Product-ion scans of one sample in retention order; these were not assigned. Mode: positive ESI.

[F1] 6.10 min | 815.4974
[
[815.4894, 100]
[813.5139, 44]
[813.0114, 44]
[133.0845, 14]
[89.0581, 13]
[177.1120, 9]
[291.2324, 7]
[247.2072, 6]
[812.4752, 4]
[221.1387, 4]
[144.0768, 3]
[811.5406, 3]
[265.1648, 3]
[87.0425, 3]
]

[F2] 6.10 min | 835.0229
[
[835.0236, 100]
[133.0845, 38]
[832.5472, 36]
[89.0574, 33]
[833.0490, 27]
[177.1118, 24]
[291.2331, 21]
[247.2062, 20]
[221.1354, 12]
[87.0435, 12]
[407.2039, 10]
[175.0976, 8]
[165.0910, 8]
[121.0632, 7]
]

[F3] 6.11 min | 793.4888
[
[790.9968, 100]
[791.4999, 92]
[133.0848, 29]
[177.1117, 20]
[89.0579, 18]
[221.1391, 14]
[247.2041, 11]
[291.2311, 10]
[243.1518, 8]
[175.0952, 7]
[265.1639, 6]
[790.4700, 6]
[782.4861, 5]
[199.1253, 5]
]

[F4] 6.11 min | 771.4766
[
[768.9850, 100]
[769.4879, 86]
[133.0848, 37]
[89.0582, 33]
[177.1109, 20]
[291.2308, 18]
[247.2050, 17]
[221.1378, 14]
[87.0429, 12]
[768.4528, 10]
[265.1665, 9]
[131.0687, 8]
[121.0631, 7]
[124.0799, 7]
]

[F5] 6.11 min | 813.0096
[
[813.0109, 100]
[133.0847, 33]
[810.5356, 29]
[811.0347, 28]
[89.0582, 23]
[177.1111, 18]
[247.2041, 13]
[291.2317, 11]
[451.2281, 9]
[221.1385, 9]
[121.0628, 8]
[407.2048, 7]
[175.0958, 6]
[265.1652, 5]
]

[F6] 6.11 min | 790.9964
[
[790.9973, 100]
[89.0585, 36]
[133.0845, 34]
[789.0240, 31]
[788.5191, 31]
[177.1113, 24]
[291.2301, 21]
[247.2050, 18]
[221.1395, 13]
[87.0424, 12]
[121.0637, 10]
[243.1509, 9]
[782.4804, 8]
[451.2308, 7]
]

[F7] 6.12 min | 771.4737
[
[771.4626, 100]
[768.9834, 63]
[769.4840, 50]
[133.0846, 17]
[177.1110, 10]
[89.0584, 10]
[221.1377, 8]
[291.2301, 6]
[247.2046, 5]
[243.1515, 5]
[265.1632, 5]
[768.4516, 5]
[760.4704, 5]
[760.9750, 3]
]

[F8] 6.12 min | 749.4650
[
[746.9703, 100]
[747.4714, 77]
[133.0844, 33]
[89.0585, 28]
[177.1109, 28]
[221.1383, 18]
[247.2035, 12]
[291.2307, 12]
[87.0428, 10]
[265.1636, 10]
[243.1496, 8]
[746.4404, 7]
[85.0995, 7]
[121.0629, 7]
]

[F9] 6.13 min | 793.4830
[
[793.4753, 100]
[790.9943, 47]
[791.4991, 44]
[133.0849, 13]
[89.0579, 10]
[177.1116, 8]
[291.2313, 5]
[247.2046, 5]
[221.1376, 4]
[790.4689, 4]
[87.0421, 3]
[789.5234, 3]
[782.9895, 3]
[782.4861, 2]
]

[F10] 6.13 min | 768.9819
[
[768.9838, 100]
[133.0855, 41]
[766.5083, 33]
[89.0580, 32]
[767.0082, 27]
[177.1109, 25]
[247.2053, 17]
[291.2299, 17]
[87.0427, 11]
[221.1371, 11]
[265.1659, 9]
[199.1247, 8]
[407.2024, 8]
[165.0904, 7]
]

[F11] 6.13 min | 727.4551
[
[724.9561, 100]
[725.4584, 82]
[133.0842, 46]
[89.0583, 40]
[177.1121, 31]
[291.2303, 18]
[221.1384, 17]
[247.2036, 16]
[265.1642, 13]
[243.1513, 13]
[87.0424, 11]
[199.1240, 11]
[716.4470, 10]
[124.0804, 8]
]

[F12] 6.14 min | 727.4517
[
[724.9573, 100]
[725.4589, 82]
[133.0849, 31]
[177.1116, 26]
[89.0582, 23]
[221.1376, 20]
[291.2303, 13]
[265.1644, 10]
[243.1507, 10]
[716.4421, 10]
[199.1261, 9]
[247.2050, 9]
[716.9465, 8]
[724.4238, 8]
]

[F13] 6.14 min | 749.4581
[
[749.4487, 100]
[746.9695, 48]
[747.4705, 36]
[133.0853, 14]
[89.0581, 12]
[177.1111, 8]
[359.2941, 7]
[247.2049, 6]
[291.2304, 6]
[221.1382, 5]
[746.4417, 4]
[121.0638, 4]
[738.4612, 4]
[265.1645, 3]
]

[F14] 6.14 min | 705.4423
[
[702.9442, 100]
[703.4460, 69]
[133.0849, 48]
[89.0585, 41]
[177.1112, 32]
[365.1349, 26]
[221.1381, 23]
[291.2319, 19]
[247.2064, 19]
[265.1636, 14]
[199.1251, 13]
[121.0630, 13]
[694.4292, 12]
[243.1513, 12]
]

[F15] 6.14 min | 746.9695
[
[746.9707, 100]
[133.0849, 41]
[89.0585, 29]
[744.4944, 23]
[177.1107, 22]
[744.9933, 22]
[291.2325, 13]
[247.2046, 13]
[221.1387, 11]
[121.0633, 8]
[451.2287, 8]
[407.2025, 7]
[265.1641, 6]
[738.9553, 6]
]

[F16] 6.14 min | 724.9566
[
[724.9572, 100]
[133.0851, 31]
[89.0583, 27]
[722.4814, 26]
[177.1114, 21]
[722.9829, 20]
[291.2309, 16]
[247.2049, 14]
[221.1395, 14]
[121.0633, 10]
[716.4483, 10]
[716.9476, 9]
[87.0424, 7]
[265.1630, 7]
]

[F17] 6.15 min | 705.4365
[
[702.9465, 100]
[703.4473, 71]
[133.0852, 31]
[89.0586, 30]
[177.1114, 21]
[247.2058, 15]
[221.1382, 13]
[291.2310, 12]
[243.1508, 11]
[365.1353, 10]
[199.1242, 9]
[694.4323, 9]
[265.1629, 9]
[702.4172, 8]
]

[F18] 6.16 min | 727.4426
[
[727.4383, 100]
[724.9606, 50]
[725.4615, 36]
[133.0847, 14]
[89.0581, 10]
[177.1121, 7]
[247.2040, 6]
[221.1391, 6]
[716.4453, 5]
[291.2314, 4]
[87.0433, 4]
[716.9510, 3]
[121.0637, 3]
[199.1245, 3]
]

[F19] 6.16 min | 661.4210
[
[658.9191, 100]
[659.4218, 79]
[133.0848, 59]
[177.1123, 50]
[89.0587, 46]
[221.1385, 29]
[243.1529, 25]
[291.2320, 23]
[199.1249, 21]
[247.2058, 20]
[658.3891, 15]
[165.0911, 14]
[650.9080, 13]
[121.0639, 13]
]

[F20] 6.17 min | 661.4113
[
[658.9191, 100]
[659.4208, 76]
[133.0848, 37]
[177.1114, 32]
[89.0588, 27]
[221.1386, 22]
[650.4069, 17]
[291.2317, 15]
[199.1262, 14]
[243.1515, 13]
[658.3889, 12]
[650.9088, 10]
[247.2050, 9]
[265.1631, 8]
]

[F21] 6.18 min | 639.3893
[
[639.3836, 100]
[636.9048, 43]
[637.4067, 32]
[133.0849, 15]
[177.1113, 11]
[89.0584, 10]
[628.3931, 9]
[221.1376, 7]
[628.8948, 7]
[291.2314, 6]
[243.1521, 6]
[199.1254, 5]
[636.3748, 5]
[247.2061, 4]
]

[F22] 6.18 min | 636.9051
[
[636.9061, 100]
[133.0851, 40]
[89.0581, 27]
[177.1114, 24]
[634.4293, 20]
[628.3937, 15]
[221.1379, 15]
[247.2056, 13]
[634.9324, 13]
[291.2308, 13]
[628.8935, 12]
[625.9135, 11]
[121.0636, 9]
[199.1234, 9]
]

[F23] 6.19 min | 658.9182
[
[658.9185, 100]
[133.0849, 33]
[89.0582, 27]
[177.1126, 21]
[656.4435, 21]
[650.4036, 15]
[247.2042, 14]
[650.9097, 13]
[656.9448, 13]
[291.2299, 13]
[221.1369, 12]
[647.9312, 11]
[121.0642, 9]
[243.1532, 7]
]

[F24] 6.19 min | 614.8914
[
[614.8921, 100]
[133.0849, 46]
[89.0581, 38]
[177.1113, 31]
[606.3804, 27]
[606.8786, 17]
[221.1386, 17]
[247.2056, 17]
[291.2299, 17]
[612.4120, 15]
[121.0644, 13]
[612.9185, 11]
[199.1253, 10]
[243.1503, 9]
]

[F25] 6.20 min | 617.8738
[
[617.8708, 100]
[614.8906, 45]
[615.3943, 33]
[133.0851, 24]
[177.1104, 19]
[89.0581, 16]
[615.8986, 13]
[606.3758, 12]
[221.1380, 9]
[247.2041, 8]
[291.2308, 7]
[606.8855, 7]
[614.3578, 6]
[165.0899, 6]
]

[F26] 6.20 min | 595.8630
[
[595.8588, 100]
[592.8787, 33]
[593.3787, 23]
[133.0845, 18]
[89.0580, 16]
[177.1109, 15]
[584.3671, 13]
[593.8808, 12]
[584.8718, 11]
[121.0625, 9]
[291.2314, 8]
[221.1388, 8]
[165.0906, 6]
[247.2054, 6]
]

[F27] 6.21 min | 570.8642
[
[570.8646, 100]
[568.2224, 55]
[133.0845, 54]
[562.3515, 50]
[89.0582, 44]
[177.1118, 37]
[562.8526, 23]
[221.1378, 21]
[291.2317, 19]
[567.2191, 17]
[85.0997, 17]
[247.2049, 16]
[499.2837, 16]
[569.2249, 15]
]

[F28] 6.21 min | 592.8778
[
[592.8779, 100]
[133.0848, 46]
[177.1111, 28]
[89.0584, 27]
[584.3650, 27]
[291.2309, 17]
[584.8669, 17]
[247.2051, 16]
[121.0633, 14]
[221.1386, 14]
[85.1004, 12]
[590.4006, 12]
[521.2952, 10]
[127.1470, 10]
]

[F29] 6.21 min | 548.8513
[
[548.8492, 100]
[133.0853, 88]
[89.0582, 83]
[177.1112, 66]
[540.3380, 51]
[540.8400, 42]
[291.2324, 40]
[121.0637, 35]
[247.2060, 33]
[477.2704, 32]
[127.1468, 29]
[165.0888, 26]
[163.0746, 26]
[221.1385, 25]
]

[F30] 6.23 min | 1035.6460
[
[1035.6444, 100]
[1031.6970, 9]
[1032.6947, 4]
[949.5344, 4]
[291.2293, 2]
[247.2048, 2]
[133.0828, 1]
[155.0723, 1]
[1033.7197, 1]
[1033.6345, 1]
[950.5372, 1]
[177.1129, 1]
[1031.6090, 1]
[134.0922, 1]
]

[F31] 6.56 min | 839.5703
[
[839.5713, 100]
[835.6185, 5]
[836.6271, 3]
[133.0846, 1]
[837.6334, 1]
[89.0589, 1]
[818.5955, 1]
]

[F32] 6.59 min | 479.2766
[
[219.0047, 100]
[479.2762, 62]
[136.9989, 51]
[349.1411, 38]
[465.3779, 35]
[423.2113, 24]
[191.0099, 23]
[405.2037, 22]
[275.0661, 13]
[293.0768, 12]
[200.9938, 12]
[237.0149, 11]
[220.0057, 11]
[133.0851, 8]
]

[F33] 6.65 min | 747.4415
[
[445.2318, 100]
[446.2351, 23]
[389.1694, 6]
[315.0957, 4]
[179.0672, 4]
[447.2398, 3]
[259.0339, 2]
[333.1054, 2]
[89.0581, 2]
]

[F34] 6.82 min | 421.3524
[
[239.1481, 100]
[421.3533, 83]
[133.0845, 69]
[89.0581, 55]
[177.1124, 27]
[85.0995, 13]
[183.2080, 12]
[195.1230, 8]
[240.1527, 7]
[99.1150, 7]
[113.1306, 6]
[271.2657, 6]
[127.1465, 5]
[180.9878, 5]
]

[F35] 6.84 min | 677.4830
[
[677.4817, 100]
[365.1354, 19]
[337.1017, 9]
[355.2789, 5]
[366.1378, 4]
[674.5255, 3]
[133.0834, 3]
[675.4567, 3]
[89.0580, 3]
[145.0994, 2]
[338.1000, 2]
[519.4395, 2]
[518.4326, 2]
[227.1295, 1]
]

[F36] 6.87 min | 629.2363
[
[629.2351, 100]
[325.1967, 10]
[409.1261, 10]
[261.1085, 8]
[507.1973, 6]
[338.1063, 5]
[133.0879, 5]
[611.4710, 4]
[508.2078, 4]
[337.1027, 3]
[89.0576, 2]
[177.1083, 2]
[163.0708, 2]
[415.2496, 2]
]

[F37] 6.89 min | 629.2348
[
[629.2347, 100]
[261.1076, 16]
[409.1246, 16]
[507.1977, 5]
[325.1965, 4]
[611.4786, 4]
[133.0839, 3]
[89.0581, 3]
[163.0757, 3]
[326.2029, 2]
[177.1095, 2]
[410.1178, 2]
[262.1107, 2]
[337.1052, 1]
]

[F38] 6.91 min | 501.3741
[
[501.3755, 100]
[499.3718, 28]
[498.2791, 5]
[499.2616, 2]
[498.3219, 1]
[255.0830, 1]
[482.3824, 1]
[144.0792, 1]
[299.3026, 1]
[441.3169, 1]
[124.1482, 1]
[498.3614, 1]
[155.1103, 1]
[339.9743, 1]
]

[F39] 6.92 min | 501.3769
[
[501.3761, 100]
[499.3730, 23]
[493.3389, 2]
[89.0584, 2]
[498.2742, 1]
[188.1020, 1]
[403.3015, 1]
[159.1373, 1]
[499.2727, 1]
[270.1630, 1]
[133.0809, 1]
[214.0777, 1]
[493.8358, 1]
[163.0823, 1]
]

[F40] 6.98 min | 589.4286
[
[589.4302, 100]
[587.4205, 2]
[411.3662, 2]
[587.3898, 1]
[586.4694, 1]
[412.3751, 1]
[178.0510, 1]
[337.1057, 1]
[391.3311, 1]
[101.0695, 1]
[137.1147, 1]
[411.3257, 1]
[142.0848, 1]
[474.1057, 1]
]

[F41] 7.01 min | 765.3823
[
[451.2659, 100]
[337.1037, 41]
[452.2700, 28]
[338.1088, 8]
[453.2691, 4]
[763.4968, 4]
[763.4585, 4]
[451.1833, 3]
[277.2114, 3]
[763.5592, 3]
[761.5669, 3]
[761.4670, 3]
[449.3247, 2]
[575.3516, 2]
]

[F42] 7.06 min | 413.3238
[
[413.3237, 100]
[411.3612, 18]
[397.3415, 2]
[411.3200, 2]
[275.2681, 1]
[395.3210, 1]
[135.1154, 1]
[163.1462, 1]
[111.0796, 1]
[81.0698, 1]
[149.0549, 1]
[147.1130, 1]
[133.0996, 1]
[161.0938, 1]
]

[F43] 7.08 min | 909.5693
[
[909.5806, 100]
[907.5538, 16]
[863.5663, 14]
[905.9915, 12]
[906.5662, 11]
[905.5011, 9]
[906.5055, 9]
[151.0757, 9]
[87.0452, 7]
[565.3223, 7]
[677.3430, 7]
[905.5992, 7]
[543.3197, 7]
[479.3500, 7]
]

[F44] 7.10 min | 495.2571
[
[495.2557, 100]
[439.1967, 28]
[383.1301, 12]
[479.3969, 9]
[440.2040, 9]
[155.0086, 8]
[89.0573, 7]
[229.0458, 5]
[98.9832, 5]
[139.1102, 5]
[113.1310, 4]
[284.1864, 3]
[327.0633, 3]
[480.3893, 3]
]

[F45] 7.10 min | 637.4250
[
[325.1980, 100]
[337.1037, 97]
[637.4276, 96]
[634.4534, 72]
[635.4547, 31]
[633.4582, 19]
[338.1032, 19]
[635.3818, 11]
[325.2703, 9]
[155.0981, 8]
[287.1562, 8]
[475.3696, 7]
[474.4173, 7]
[187.1577, 7]
]

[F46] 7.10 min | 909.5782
[
[909.5732, 100]
[863.5670, 24]
[907.5635, 24]
[906.5374, 23]
[905.4969, 12]
[210.1192, 12]
[905.6275, 11]
[906.6377, 11]
[907.5066, 11]
[864.5740, 10]
[881.5504, 10]
[420.2537, 10]
[905.9839, 9]
[87.0421, 8]
]

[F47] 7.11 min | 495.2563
[
[495.2549, 100]
[155.0104, 20]
[493.3401, 17]
[439.1921, 16]
[479.3884, 15]
[229.0461, 14]
[327.0691, 10]
[85.0993, 10]
[149.1306, 7]
[89.0582, 7]
[193.1795, 7]
[294.0762, 7]
[285.2832, 6]
[440.2003, 6]
]

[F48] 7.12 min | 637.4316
[
[637.4337, 100]
[325.1981, 69]
[337.1044, 47]
[634.4625, 40]
[635.4573, 15]
[635.4036, 10]
[338.1104, 8]
[633.4592, 7]
[335.2229, 7]
[326.2097, 7]
[335.1876, 6]
[635.3257, 5]
[467.2947, 5]
[327.2123, 5]
]

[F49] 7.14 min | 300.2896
[
[300.2916, 100]
[83.0829, 40]
[298.3548, 23]
[282.2754, 20]
[139.1113, 19]
[97.1003, 15]
[127.1498, 12]
[145.0824, 11]
[125.1313, 11]
[81.0672, 8]
[149.1728, 8]
[158.1889, 7]
[167.1358, 7]
[225.0437, 7]
]

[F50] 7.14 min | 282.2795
[
[282.2763, 100]
[95.0835, 11]
[100.0716, 11]
[247.2492, 10]
[97.0720, 9]
[265.2507, 9]
[114.0875, 9]
[153.1650, 7]
[147.1155, 6]
[156.1372, 6]
[242.2567, 6]
[243.1189, 6]
[266.2636, 6]
[85.0641, 6]
]

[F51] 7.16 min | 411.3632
[
[411.3649, 100]
[149.0617, 8]
[392.3457, 8]
[379.2126, 7]
[198.1014, 6]
[195.1326, 6]
[271.2510, 6]
[81.0710, 6]
[95.0805, 6]
[123.1157, 5]
[143.1086, 5]
[215.1769, 5]
[149.1331, 5]
[157.0981, 5]
]

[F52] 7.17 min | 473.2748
[
[251.0459, 100]
[471.3355, 78]
[363.1727, 75]
[307.1077, 62]
[113.0225, 58]
[419.2335, 40]
[315.1458, 31]
[169.0859, 29]
[371.2000, 27]
[287.0718, 25]
[470.3637, 18]
[411.3355, 18]
[231.0117, 16]
[457.3622, 15]
]

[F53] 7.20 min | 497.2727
[
[497.2735, 100]
[495.2563, 16]
[441.2116, 15]
[494.5674, 10]
[495.5674, 10]
[385.1498, 5]
[442.2116, 4]
[495.3202, 2]
[101.0579, 2]
[269.1317, 2]
[329.0901, 2]
[365.1906, 1]
[479.3895, 1]
[155.0088, 1]
]

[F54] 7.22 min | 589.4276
[
[589.4281, 100]
[411.3626, 45]
[412.3627, 16]
[429.3708, 6]
[586.2460, 5]
[393.3513, 3]
[587.4219, 3]
[411.2643, 3]
[411.3221, 3]
[133.0839, 2]
[571.4349, 2]
[123.1162, 2]
[587.3719, 2]
[396.3725, 2]
]

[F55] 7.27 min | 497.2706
[
[497.2726, 100]
[494.5636, 23]
[441.2100, 13]
[495.5666, 8]
[495.2583, 4]
[479.3917, 4]
[385.1421, 4]
[495.3474, 3]
[277.2166, 2]
[95.0838, 1]
[442.2056, 1]
[133.0831, 1]
[97.1012, 1]
[329.0875, 1]
]

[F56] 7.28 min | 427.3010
[
[427.3028, 100]
[425.2859, 61]
[411.3661, 11]
[119.0845, 10]
[425.2211, 7]
[411.3232, 6]
[425.3398, 6]
[147.1197, 5]
[151.0786, 5]
[169.0976, 5]
[392.3525, 5]
[407.3418, 4]
[145.1049, 4]
[113.0632, 3]
]

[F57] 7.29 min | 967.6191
[
[967.6201, 100]
[965.5730, 13]
[921.5996, 11]
[963.6514, 11]
[964.6645, 10]
[87.0411, 8]
[965.6254, 6]
[951.6318, 6]
[295.2255, 6]
[658.3508, 5]
[408.8858, 5]
[414.3296, 5]
[497.2787, 5]
[575.4756, 5]
]

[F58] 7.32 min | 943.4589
[
[601.3128, 100]
[602.3143, 35]
[315.0961, 11]
[179.0668, 6]
[603.3214, 5]
[545.2518, 4]
[259.0323, 4]
[499.2455, 3]
[527.2385, 3]
]

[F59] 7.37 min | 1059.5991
[
[601.3109, 100]
[602.3135, 27]
[315.0933, 10]
[603.3174, 6]
[545.2487, 5]
[527.2330, 4]
[471.1770, 3]
[179.0678, 3]
[259.0339, 3]
[316.0989, 2]
[501.2536, 2]
]

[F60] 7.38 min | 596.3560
[
[579.3283, 100]
[315.0979, 91]
[262.9938, 80]
[580.3331, 47]
[180.9880, 42]
[235.0015, 38]
[545.2457, 36]
[179.0676, 34]
[259.0327, 25]
[499.2399, 22]
[527.2417, 21]
[471.1787, 20]
[244.9863, 18]
[152.9920, 17]
]

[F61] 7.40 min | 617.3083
[
[617.3049, 100]
[614.4120, 32]
[615.4412, 17]
[561.2466, 14]
[323.1386, 8]
[431.1030, 7]
[613.9226, 7]
[481.2519, 7]
[599.4193, 7]
[465.2043, 6]
[615.3939, 6]
[545.2239, 5]
[600.4348, 5]
[563.2457, 5]
]

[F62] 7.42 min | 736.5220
[
[556.4568, 100]
[574.4649, 100]
[575.4688, 38]
[538.4468, 22]
[557.4632, 21]
[733.4847, 12]
[576.4792, 11]
[190.1067, 11]
[395.2417, 11]
[736.5251, 10]
[154.0873, 10]
[558.4565, 9]
[172.0999, 8]
[337.0998, 7]
]

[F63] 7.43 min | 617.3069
[
[617.3060, 100]
[614.4186, 11]
[315.0960, 7]
[259.0355, 7]
[401.2871, 6]
[615.4600, 6]
[269.1354, 6]
[615.4189, 6]
[561.2385, 5]
[613.4092, 5]
[599.4349, 4]
[543.2297, 4]
[179.0693, 4]
[515.2378, 3]
]

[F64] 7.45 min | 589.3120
[
[589.3094, 100]
[117.0895, 37]
[175.1322, 32]
[586.8700, 15]
[108.0852, 14]
[137.1043, 13]
[99.0791, 12]
[397.2160, 11]
[233.1773, 10]
[178.1258, 10]
[79.0634, 10]
[398.2289, 10]
[587.4171, 9]
[587.3481, 8]
]

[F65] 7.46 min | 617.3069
[
[617.3038, 100]
[615.4590, 9]
[315.0953, 7]
[613.4262, 6]
[269.1356, 6]
[401.2857, 5]
[613.9237, 5]
[614.4174, 5]
[599.4376, 5]
[389.1681, 4]
[275.0338, 3]
[487.1646, 3]
[333.1053, 3]
[331.0792, 2]
]

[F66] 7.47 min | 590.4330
[
[117.0890, 100]
[175.1318, 77]
[166.1268, 45]
[233.1725, 35]
[87.0429, 32]
[137.1046, 32]
[291.2151, 30]
[108.0839, 29]
[101.0956, 24]
[204.1533, 24]
[171.0293, 17]
[99.0781, 16]
[587.3994, 16]
[109.0978, 14]
]

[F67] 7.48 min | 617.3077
[
[617.3082, 100]
[315.0952, 10]
[615.4488, 8]
[259.0344, 5]
[614.4303, 5]
[269.1352, 4]
[613.9149, 4]
[561.2513, 4]
[401.2865, 4]
[613.4196, 4]
[389.1743, 4]
[543.2364, 3]
[179.0659, 3]
[275.0237, 3]
]

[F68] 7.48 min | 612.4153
[
[612.4163, 100]
[595.3317, 11]
[609.3254, 10]
[186.1227, 9]
[609.3765, 8]
[180.9866, 7]
[283.2614, 7]
[610.4556, 7]
[215.1471, 6]
[599.4232, 5]
[273.1870, 5]
[99.0055, 4]
[99.0797, 4]
[259.0326, 4]
]

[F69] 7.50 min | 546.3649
[
[251.0556, 100]
[381.1894, 98]
[455.2656, 70]
[223.0614, 53]
[177.0524, 51]
[179.0703, 39]
[325.1300, 31]
[382.1952, 25]
[279.1238, 22]
[269.0639, 21]
[207.0693, 20]
[241.0753, 20]
[307.1159, 19]
[205.0524, 18]
]

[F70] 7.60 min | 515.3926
[
[515.3912, 100]
[513.3549, 10]
[239.2403, 3]
[457.3316, 3]
[254.1183, 2]
[83.0843, 2]
[133.0873, 2]
[283.1302, 2]
[195.0952, 2]
[296.1937, 2]
[513.5168, 2]
[109.1060, 2]
[145.1035, 2]
[185.1220, 2]
]

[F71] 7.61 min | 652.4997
[
[337.1045, 100]
[309.2775, 94]
[652.5038, 56]
[310.2813, 31]
[635.4750, 16]
[89.0586, 16]
[641.4062, 15]
[338.1059, 15]
[641.9128, 10]
[133.0856, 10]
[649.4327, 7]
[311.2889, 6]
[649.3873, 6]
[650.4275, 5]
]

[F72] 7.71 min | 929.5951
[
[929.5966, 100]
[489.3426, 11]
[533.3609, 10]
[534.3771, 10]
[577.3843, 10]
[926.6255, 9]
[483.3853, 8]
[908.6255, 8]
[367.1127, 7]
[455.1646, 7]
[401.2913, 7]
[578.3948, 6]
[471.3301, 6]
[579.3979, 5]
]

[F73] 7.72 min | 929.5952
[
[929.5945, 100]
[577.3920, 13]
[489.3333, 9]
[533.3659, 7]
[927.5940, 7]
[515.3608, 6]
[908.6183, 6]
[445.3112, 6]
[927.6368, 6]
[534.3708, 5]
[149.0613, 5]
[401.2814, 4]
[411.1404, 4]
[357.2708, 4]
]

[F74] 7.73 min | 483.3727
[
[483.3786, 100]
[481.3605, 20]
[480.5484, 4]
[85.0993, 3]
[83.0831, 2]
[239.2376, 2]
[97.1035, 2]
[227.1269, 2]
[109.0999, 2]
[125.0958, 1]
[481.5466, 1]
[189.1125, 1]
[308.2181, 1]
[480.3447, 1]
]

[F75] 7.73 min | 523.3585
[
[523.3601, 100]
[520.8187, 26]
[520.3276, 23]
[521.3196, 20]
[521.3708, 8]
[520.5905, 7]
[277.2019, 6]
[133.0847, 6]
[195.1357, 5]
[521.8463, 5]
[251.1642, 5]
[447.8246, 5]
[521.1027, 5]
[312.2455, 5]
]

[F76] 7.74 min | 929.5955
[
[929.5947, 100]
[533.3623, 17]
[577.3953, 16]
[489.3423, 15]
[411.1433, 12]
[455.1600, 7]
[323.0870, 6]
[551.3167, 6]
[926.6501, 6]
[595.3268, 6]
[401.2859, 6]
[908.6094, 5]
[926.5969, 5]
[515.3506, 5]
]

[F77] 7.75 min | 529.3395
[
[251.0541, 100]
[269.0645, 46]
[325.1281, 34]
[381.1889, 27]
[151.0770, 26]
[195.0648, 23]
[223.0589, 22]
[353.1956, 19]
[179.0700, 18]
[252.0643, 15]
[393.1993, 14]
[152.0731, 12]
[171.0269, 12]
[510.3935, 12]
]

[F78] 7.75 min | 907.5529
[
[907.5531, 100]
[905.6357, 3]
[489.3452, 3]
[905.5614, 2]
[904.0805, 2]
[465.3446, 2]
[515.3661, 2]
[415.1856, 2]
[503.2480, 2]
[341.1976, 2]
[357.2510, 2]
[591.3810, 2]
[313.2361, 2]
[816.5055, 2]
]

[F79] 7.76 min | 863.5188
[
[863.5251, 100]
[551.3170, 7]
[133.0844, 4]
[861.5826, 3]
[860.5643, 2]
[85.0999, 2]
[859.6169, 2]
[859.9824, 2]
[552.3310, 2]
[747.5659, 2]
[147.1139, 2]
[337.1075, 2]
[859.5417, 2]
[593.4275, 2]
]

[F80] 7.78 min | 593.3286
[
[593.3295, 100]
[591.3882, 13]
[101.0592, 10]
[537.2733, 10]
[591.3245, 10]
[255.0259, 6]
[538.2650, 6]
[237.0041, 6]
[209.0050, 6]
[95.0843, 6]
[159.1067, 6]
[451.2466, 6]
[310.3049, 6]
[311.3108, 5]
]

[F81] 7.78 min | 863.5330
[
[863.5262, 100]
[861.5662, 5]
[859.5864, 3]
[357.2697, 3]
[175.1373, 3]
[445.3225, 3]
[551.3323, 3]
[860.5493, 3]
[861.6417, 3]
[522.6014, 2]
[163.1109, 2]
[169.0288, 2]
[612.4206, 2]
[859.5134, 2]
]

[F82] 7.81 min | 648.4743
[
[337.1068, 100]
[117.0898, 69]
[175.1316, 51]
[108.0871, 29]
[204.1553, 17]
[645.4659, 16]
[338.1115, 16]
[641.4077, 16]
[645.4392, 12]
[291.1735, 11]
[329.2041, 10]
[631.4650, 10]
[262.1951, 10]
[289.2046, 9]
]

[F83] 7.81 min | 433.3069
[
[433.3062, 100]
[431.3081, 20]
[413.3892, 16]
[415.3652, 14]
[135.0818, 10]
[245.2414, 9]
[415.2379, 9]
[259.2465, 9]
[273.2262, 9]
[414.3748, 8]
[173.0126, 8]
[252.1724, 8]
[91.0523, 8]
[210.9975, 8]
]

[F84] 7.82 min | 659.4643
[
[117.0902, 100]
[215.1461, 58]
[186.1235, 55]
[175.1310, 29]
[244.1649, 29]
[447.2920, 23]
[291.2191, 22]
[157.1253, 22]
[643.4705, 19]
[643.4390, 15]
[81.0301, 13]
[656.4392, 13]
[302.7035, 13]
[657.3936, 11]
]

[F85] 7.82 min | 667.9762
[
[665.4359, 100]
[666.4408, 47]
[357.2646, 27]
[117.0905, 27]
[365.1353, 14]
[233.1737, 13]
[659.4647, 12]
[401.2850, 12]
[273.1827, 11]
[244.1685, 10]
[215.1508, 10]
[186.1256, 9]
[659.9535, 9]
[295.2255, 8]
]

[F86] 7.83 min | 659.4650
[
[117.0895, 100]
[215.1444, 41]
[175.1318, 40]
[186.1231, 37]
[233.1719, 34]
[244.1652, 30]
[273.1859, 29]
[81.0311, 25]
[99.0778, 20]
[447.2875, 19]
[657.4548, 18]
[643.4521, 18]
[505.3420, 17]
[115.0744, 17]
]

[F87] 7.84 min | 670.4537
[
[670.4556, 100]
[667.5081, 15]
[215.1446, 13]
[668.4741, 13]
[668.5200, 11]
[117.0896, 10]
[365.1349, 7]
[667.3988, 7]
[667.9879, 6]
[233.1742, 6]
[186.1244, 5]
[175.1340, 5]
[325.1968, 4]
[667.4498, 4]
]

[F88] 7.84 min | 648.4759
[
[117.0902, 100]
[337.1035, 79]
[137.1053, 56]
[175.1320, 54]
[233.1710, 52]
[204.1532, 45]
[645.4895, 27]
[166.1267, 26]
[262.1960, 17]
[108.0849, 17]
[338.1088, 16]
[115.0728, 13]
[118.0948, 13]
[99.0788, 13]
]

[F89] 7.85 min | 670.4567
[
[670.4573, 100]
[667.5106, 13]
[668.4918, 12]
[186.1228, 9]
[667.9816, 6]
[244.1614, 6]
[117.0914, 6]
[667.4493, 5]
[215.1479, 5]
[447.2894, 5]
[365.1336, 4]
[81.0291, 4]
[505.3320, 3]
[659.4662, 3]
]

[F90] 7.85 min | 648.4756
[
[337.1036, 100]
[175.1312, 67]
[117.0895, 62]
[204.1555, 50]
[233.1728, 42]
[645.4862, 31]
[137.1070, 28]
[87.0428, 26]
[195.1496, 22]
[101.0960, 21]
[166.1266, 19]
[157.1215, 17]
[115.0739, 17]
[648.4681, 16]
]

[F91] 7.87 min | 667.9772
[
[665.4343, 100]
[666.4355, 40]
[401.2898, 14]
[175.1321, 14]
[667.9786, 13]
[357.2629, 13]
[117.0918, 12]
[447.2988, 11]
[365.1364, 10]
[215.1436, 10]
[389.2625, 9]
[666.3809, 9]
[273.1871, 8]
[331.2181, 8]
]

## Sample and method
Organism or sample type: Homo sapiens
Acquired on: maXis
Study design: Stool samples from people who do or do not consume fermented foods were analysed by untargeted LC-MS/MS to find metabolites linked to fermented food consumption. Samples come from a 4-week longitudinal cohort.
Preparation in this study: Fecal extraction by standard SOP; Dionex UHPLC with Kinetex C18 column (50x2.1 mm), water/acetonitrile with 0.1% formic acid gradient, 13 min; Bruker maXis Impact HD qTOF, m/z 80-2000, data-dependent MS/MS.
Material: feces
Dataset: Danone fermentation study
MassIVE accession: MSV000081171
